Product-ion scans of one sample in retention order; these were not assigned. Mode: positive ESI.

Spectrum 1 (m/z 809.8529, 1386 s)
246.9285:100 248.0034:5 357.1378:5 373.0990:6 509.0933:3 517.4089:3 518.1492:6 518.7650:14 519.7453:4 527.0632:4 537.3379:3 653.1330:6 654.1638:5 733.2338:5 734.1432:3 790.3885:14 791.5200:6 793.0066:3

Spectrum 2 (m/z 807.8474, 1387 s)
210.9656:13 246.9185:100 337.2960:11 339.2056:11 357.1358:30 373.0032:30 509.1959:15 518.0701:8 518.7303:16 527.1345:32 528.2066:12 653.2012:45 654.1670:18 733.1519:25 734.2696:12 789.1585:17 790.1793:9 791.0350:11

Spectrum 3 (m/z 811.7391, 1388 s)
176.9047:4 246.9288:75 248.0233:8 248.9090:2 268.9572:35 469.1194:3 518.1685:4 518.8647:5 519.6179:3 520.5920:8 537.2250:2 539.2330:3 541.0599:100 659.4077:5 791.4478:3 792.5076:9 793.3050:5 794.2172:2

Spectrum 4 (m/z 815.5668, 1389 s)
176.9838:4 246.9633:9 247.9602:2 268.8998:53 269.9012:3 521.4570:2 539.1124:2 541.0727:100 542.0107:28 543.0762:43 544.1310:4 659.3350:3 660.3151:2 663.3132:2 795.6662:2 797.1744:16 798.2993:4 813.1945:13

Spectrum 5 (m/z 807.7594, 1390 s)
210.9879:11 246.9195:100 337.1773:10 357.1132:16 373.0064:28 374.1597:8 509.1555:13 518.8611:11 527.1668:24 528.1129:9 535.1476:7 653.2087:36 654.1865:11 733.1965:18 734.3286:11 789.2131:14 790.3047:9 791.2134:7

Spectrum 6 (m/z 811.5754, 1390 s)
176.9743:3 246.9436:53 247.9948:6 249.0172:3 269.0571:39 469.1500:2 518.8426:6 519.7813:3 520.7117:4 537.2011:3 538.1672:2 539.2599:3 541.0137:100 659.3786:4 791.4300:3 792.2401:4 793.0695:6 794.0396:3

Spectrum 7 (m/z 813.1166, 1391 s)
176.9416:3 246.9439:62 247.9874:3 248.9334:1 268.9609:41 269.9583:2 448.9586:1 520.5982:17 537.2318:2 538.2334:1 539.2049:2 541.0556:100 542.0895:24 659.3144:3 660.2769:1 793.1334:3 794.1296:5 795.2186:10

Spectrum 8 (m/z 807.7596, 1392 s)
210.9221:10 246.9261:100 337.1597:7 339.0449:9 357.0923:19 358.1579:5 373.0540:22 509.2134:12 518.7104:19 527.1622:24 528.0384:9 535.3605:7 653.2125:25 654.1921:12 733.3113:20 734.2815:10 789.1612:11 790.8994:14

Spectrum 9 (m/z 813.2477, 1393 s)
176.9959:4 246.9650:57 248.0598:3 268.9711:41 269.9799:2 519.2857:2 520.6282:16 537.2066:2 539.2586:3 541.0408:100 542.1113:24 543.1832:2 659.2809:4 660.3608:2 793.1236:3 794.2150:5 795.2424:12 796.2474:2

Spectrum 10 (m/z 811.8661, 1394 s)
176.9830:3 246.8855:33 248.0118:6 249.0957:2 268.9974:34 469.1714:2 518.2593:2 518.9151:2 519.5233:2 520.7713:4 537.1899:3 539.2210:3 541.0408:100 659.3945:4 792.1328:4 793.1450:7 794.2884:2 795.1854:2

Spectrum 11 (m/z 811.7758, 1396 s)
176.9198:3 246.9856:28 247.9922:5 248.9625:3 268.9653:34 469.1296:2 518.4265:3 519.8957:3 520.8112:2 537.1490:4 538.1419:2 539.2672:3 541.0876:100 659.3338:4 792.2491:5 793.1391:6 794.1706:3 795.3318:2

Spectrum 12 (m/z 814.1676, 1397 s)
177.0192:4 246.9108:41 248.0285:3 268.9353:41 269.8442:3 520.6544:9 521.8343:3 537.0586:2 539.2293:3 541.0104:100 542.1224:28 543.1221:6 659.3304:3 660.2813:2 794.5053:3 795.2871:9 796.3041:5 797.1870:3

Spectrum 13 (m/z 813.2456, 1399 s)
176.9628:4 246.8998:55 247.8862:3 268.9227:41 270.0750:2 520.5587:14 537.0765:5 538.1347:2 539.2229:4 541.0473:100 542.0759:24 543.1470:3 659.2820:3 660.3423:2 793.1749:2 794.3179:5 795.3167:13 796.4836:2

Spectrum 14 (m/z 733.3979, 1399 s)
173.0569:6 182.9103:3 339.1130:30 340.1304:6 350.2457:4 355.2084:10 357.0550:82 358.1748:16 378.1689:6 406.1450:6 435.1295:11 453.1173:100 454.1561:18 635.1230:10 636.3024:4 715.1974:5 716.3572:5 731.1459:8

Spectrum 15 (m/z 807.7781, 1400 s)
172.9467:11 210.8865:17 246.9507:100 339.2130:10 357.0765:24 372.9912:32 374.1021:11 509.1713:14 518.8797:17 527.1112:34 535.2343:9 653.1923:39 654.1636:19 733.3021:33 734.2733:14 789.2417:18 790.4584:20 805.1918:9

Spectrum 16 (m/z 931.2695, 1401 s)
220.9904:36 264.9128:51 309.0906:52 341.2043:62 353.0153:40 384.9499:100 397.0399:41 441.0558:55 485.1239:41 528.9865:34 573.1259:26 667.2949:25 679.0209:78 693.1826:21 824.9736:21 843.1686:42 887.2099:61 888.3568:21

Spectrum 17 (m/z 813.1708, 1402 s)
176.8785:3 246.9701:79 247.9695:2 269.0035:38 269.9093:3 469.0830:2 520.1111:5 520.7719:12 537.2369:5 539.2021:6 540.9736:100 542.1650:27 543.1827:5 659.3344:4 793.0561:5 794.1944:6 795.2108:21 796.4197:5

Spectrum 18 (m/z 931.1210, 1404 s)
221.0470:21 265.0040:46 309.1075:58 341.0562:81 353.0056:40 385.0088:100 396.9684:43 440.9425:31 485.1299:30 529.1148:25 648.9818:21 679.1589:77 680.1464:19 799.2117:27 825.1630:22 843.2615:46 887.1483:71 888.2549:21

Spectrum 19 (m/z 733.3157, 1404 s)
169.0264:5 172.9562:7 337.2162:5 339.0588:36 340.2341:7 355.0505:11 357.0646:95 358.2455:19 378.0951:7 406.2467:8 435.1982:14 453.0316:100 454.0919:25 634.9871:5 635.8451:6 715.2308:5 731.2213:7 733.3192:8

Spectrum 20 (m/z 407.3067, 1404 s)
360.1635:100 361.2515:28 362.1451:2 405.1414:1

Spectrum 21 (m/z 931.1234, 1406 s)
221.0159:35 265.0727:46 308.9922:71 341.0483:77 353.0090:52 385.0669:100 386.1116:23 397.0096:41 441.0881:29 485.1052:42 529.0674:23 623.2242:22 648.8535:27 667.0782:23 679.1271:89 843.1852:67 887.0286:56 888.1697:25

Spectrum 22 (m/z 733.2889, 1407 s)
155.0412:4 169.1437:3 173.0479:4 339.0264:34 340.1440:7 350.1578:4 355.1253:11 357.0676:83 358.0837:17 378.1917:5 406.1748:8 435.2231:11 453.1290:100 454.1736:20 635.1956:7 714.2742:3 715.0890:4 731.2480:8

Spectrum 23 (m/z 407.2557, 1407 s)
342.2160:1 360.2115:100 361.1590:23 362.2147:3 363.1334:1 388.9805:1 405.1134:2

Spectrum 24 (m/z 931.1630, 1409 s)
221.0191:35 265.0619:31 309.0394:51 341.0206:61 353.1078:55 385.1125:100 386.0948:22 396.9930:37 441.0852:36 484.9595:33 529.1039:24 573.0693:22 679.0684:86 680.1846:30 755.2486:19 799.3856:19 843.1593:59 887.2414:65

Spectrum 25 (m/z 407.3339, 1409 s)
360.1401:100 361.1858:27 362.2713:3 388.9396:1

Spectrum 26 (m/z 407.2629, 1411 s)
360.2073:100 361.1747:22 362.1077:3 388.9988:1 405.1608:1

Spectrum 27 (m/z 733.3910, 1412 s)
155.0087:4 172.8602:5 196.8477:4 211.0250:4 339.0791:36 340.1135:6 350.1557:4 355.1199:10 357.1390:88 358.2010:20 378.2676:8 406.1539:8 435.1600:13 452.9540:100 454.0015:24 635.0278:7 715.1262:7 731.1982:9

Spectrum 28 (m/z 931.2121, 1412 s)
221.1781:36 264.9879:56 309.0316:55 341.1448:73 352.9743:61 385.0203:100 397.0534:33 441.1548:30 485.1032:28 529.1422:36 604.7873:29 679.1308:99 799.2766:22 825.0746:27 843.1196:51 844.2141:25 887.2189:57 888.2734:27

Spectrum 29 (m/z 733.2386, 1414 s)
173.0067:5 197.0735:4 339.1298:31 340.1604:7 350.2626:5 354.9771:9 357.1364:85 358.1279:19 378.2286:6 406.1536:8 435.0463:10 453.0453:100 454.1923:20 635.1951:6 714.5773:4 715.2328:4 716.3453:5 731.2585:6

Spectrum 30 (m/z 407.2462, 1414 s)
360.1701:100 361.1996:23 362.1884:3 363.2116:1 389.0191:1 405.3297:2

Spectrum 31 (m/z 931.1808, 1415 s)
221.0954:24 265.1134:61 308.9364:72 341.0215:70 353.1251:47 385.0635:94 386.0637:29 396.8856:49 441.0919:42 485.1205:36 529.2048:32 667.1072:31 679.1919:100 755.2352:26 843.1812:52 887.0960:76 888.3047:37 912.8247:28

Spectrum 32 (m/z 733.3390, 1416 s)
155.0770:4 173.0059:5 196.9247:4 339.0170:37 340.0403:8 350.0959:3 355.1790:12 357.0095:85 358.1165:19 378.1229:8 406.2293:9 435.1782:13 453.0826:100 454.0742:24 635.2722:8 715.2203:7 731.2187:7 733.3315:5

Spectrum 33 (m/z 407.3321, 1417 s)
360.1991:100 361.1671:24 362.2590:3 389.1255:1 391.2833:1 405.2496:2

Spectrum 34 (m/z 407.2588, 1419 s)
342.2213:1 360.1690:100 361.1559:26 362.1624:4 363.2117:1 391.0672:1

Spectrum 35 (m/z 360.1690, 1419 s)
282.9831:73 305.2935:33 342.8518:100

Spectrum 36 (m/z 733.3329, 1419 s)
172.9283:5 182.9359:5 339.0607:35 340.1352:7 350.2511:5 354.9919:12 356.1641:4 357.1899:90 358.1783:19 378.1532:6 406.1924:10 435.1833:12 453.0734:100 454.1462:22 634.9530:6 715.4118:4 716.3637:4 731.2418:8

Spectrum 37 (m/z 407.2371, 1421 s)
360.1767:100 361.1714:26 362.1599:3 388.6533:2 391.2136:2

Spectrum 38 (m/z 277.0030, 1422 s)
95.1262:2 199.0332:5 205.0464:8 214.8295:4 216.9467:100 235.1722:3 259.1300:13 260.0666:7

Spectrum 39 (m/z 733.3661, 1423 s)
172.9785:6 197.0455:4 337.1461:3 339.0579:32 340.0692:7 350.2131:7 355.2186:10 357.1141:87 358.2107:16 378.1206:9 406.1323:8 435.2261:13 453.0615:100 454.1135:25 635.1287:10 636.3188:3 715.2144:7 731.2673:8

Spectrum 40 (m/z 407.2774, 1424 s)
342.2682:1 360.1537:100 361.2191:25 362.2464:3 363.1913:1 391.0226:3 405.0496:2

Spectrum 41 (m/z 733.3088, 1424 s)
173.0210:6 196.9938:4 337.2352:3 339.0897:33 340.1335:7 350.2009:6 355.0769:11 357.1136:90 358.2328:17 378.1693:8 406.2296:8 435.1770:13 453.1270:100 454.1071:21 635.2742:8 715.2148:7 716.2565:3 731.1196:5

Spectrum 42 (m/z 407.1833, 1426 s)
360.1232:100 361.1317:27 362.1812:4 391.2378:3

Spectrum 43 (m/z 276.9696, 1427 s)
95.0354:2 191.0746:8 192.1583:2 198.9749:5 215.1837:7 217.0470:100 235.1611:4 259.0534:26

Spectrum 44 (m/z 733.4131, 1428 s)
173.0076:4 337.3079:3 339.0323:30 340.0936:7 350.2256:5 355.1487:10 356.1578:4 357.1357:85 358.2208:19 378.1871:7 406.1575:7 435.1638:11 453.0575:100 454.0790:21 635.2053:9 715.2625:6 716.5490:3 731.1910:9

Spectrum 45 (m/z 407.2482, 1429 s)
360.1370:100 361.1444:27 362.1448:4 388.9586:1 391.2103:5

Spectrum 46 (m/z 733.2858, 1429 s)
173.0641:6 182.9723:3 197.0357:4 338.9773:33 340.1269:8 350.2291:6 354.9996:9 357.0668:85 358.1667:19 378.1871:6 406.2237:7 435.2141:11 453.1144:100 454.1141:17 591.1872:3 635.0635:6 715.1512:7 731.2615:8

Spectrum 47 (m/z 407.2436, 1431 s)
360.2069:100 361.2439:22 362.1236:2 389.0816:1 391.2080:5 405.2400:2

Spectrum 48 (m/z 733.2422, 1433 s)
173.0312:4 183.1072:4 337.2667:4 339.1221:29 340.2057:6 350.2751:4 355.1457:13 357.0878:83 358.1776:18 378.1909:10 406.2164:10 435.1358:9 453.1151:100 454.1167:20 591.3093:4 635.1253:5 715.0717:6 731.4146:8

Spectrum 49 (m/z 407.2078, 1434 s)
360.0808:100 361.2006:27 362.3519:3 388.9740:1 391.2001:7

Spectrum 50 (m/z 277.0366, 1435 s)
176.7893:3 191.1251:4 193.1609:7 198.9445:4 216.0009:18 217.0945:100 258.0107:5 259.1223:13

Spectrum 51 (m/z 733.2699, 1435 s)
155.0129:3 172.9940:4 183.0586:4 196.9433:4 339.2338:33 350.0817:6 355.0799:11 357.1444:76 358.0923:17 378.0969:8 406.1603:7 435.1791:11 453.0641:100 454.1680:20 591.2863:6 635.1556:6 714.8080:6 731.3173:7

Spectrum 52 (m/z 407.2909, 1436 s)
360.1643:100 361.1683:25 362.1285:3 363.1750:1 391.1113:7

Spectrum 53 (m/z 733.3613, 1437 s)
173.0534:4 182.8843:5 337.1637:4 339.0305:29 340.0178:7 350.1027:5 355.0333:10 357.1241:76 358.1727:16 378.0363:9 406.1848:8 435.2067:8 453.1402:100 454.1064:16 591.2408:7 635.1484:7 715.1443:9 731.2018:7

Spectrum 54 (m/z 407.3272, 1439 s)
360.1489:100 361.1297:26 362.1725:4 363.2141:1 388.8814:2 391.1562:6

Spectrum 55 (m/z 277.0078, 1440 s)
102.9556:3 121.0130:9 173.1412:3 177.0976:1 199.0825:17 217.0447:100 258.0934:5 259.1423:8

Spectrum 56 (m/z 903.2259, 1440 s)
221.0671:42 264.9542:65 309.0538:56 312.9982:98 353.0679:41 357.0425:100 396.9886:59 441.0272:43 484.9040:42 529.1511:33 573.0770:34 679.1767:83 680.2451:34 815.1476:63 859.3071:68 883.4335:77 885.2355:35 901.3705:55

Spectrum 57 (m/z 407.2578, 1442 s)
360.1284:100 361.2007:27 362.2664:3 388.9645:1 391.1071:5 405.0283:1

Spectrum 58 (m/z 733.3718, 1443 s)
172.9611:6 210.9906:4 339.1252:27 340.2054:5 350.1937:6 355.0352:11 357.1442:84 358.2067:14 378.0903:7 406.0943:9 435.0779:8 453.0220:100 454.1385:22 591.5132:9 635.2327:5 714.8667:7 731.2328:12 733.3768:6

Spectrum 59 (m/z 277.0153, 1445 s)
149.0090:3 199.1365:13 205.1478:4 217.0455:100 218.0536:6 219.0358:3 236.0025:5 259.2687:12

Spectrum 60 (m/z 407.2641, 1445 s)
360.1861:100 361.2317:25 362.1110:4 391.2311:4

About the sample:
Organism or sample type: Natranaeroarchaeum aerophilus
Acquired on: LTQ XL
Preparation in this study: Freeze-dried biomass extracted by modified Bligh-Dyer, redissolved in hexane:isopropanol:water, analysed by normal-phase HPLC-ion trap MS (LTQ XL).
Study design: Intact polar lipids of halo(alkali)philic archaea from hypersaline lakes were profiled, one run per strain. The design is a survey of lipid composition across species, with no experimental treatment.
Material: archaeal biomass lipid extract
Setting: hypersaline lake isolate
Project: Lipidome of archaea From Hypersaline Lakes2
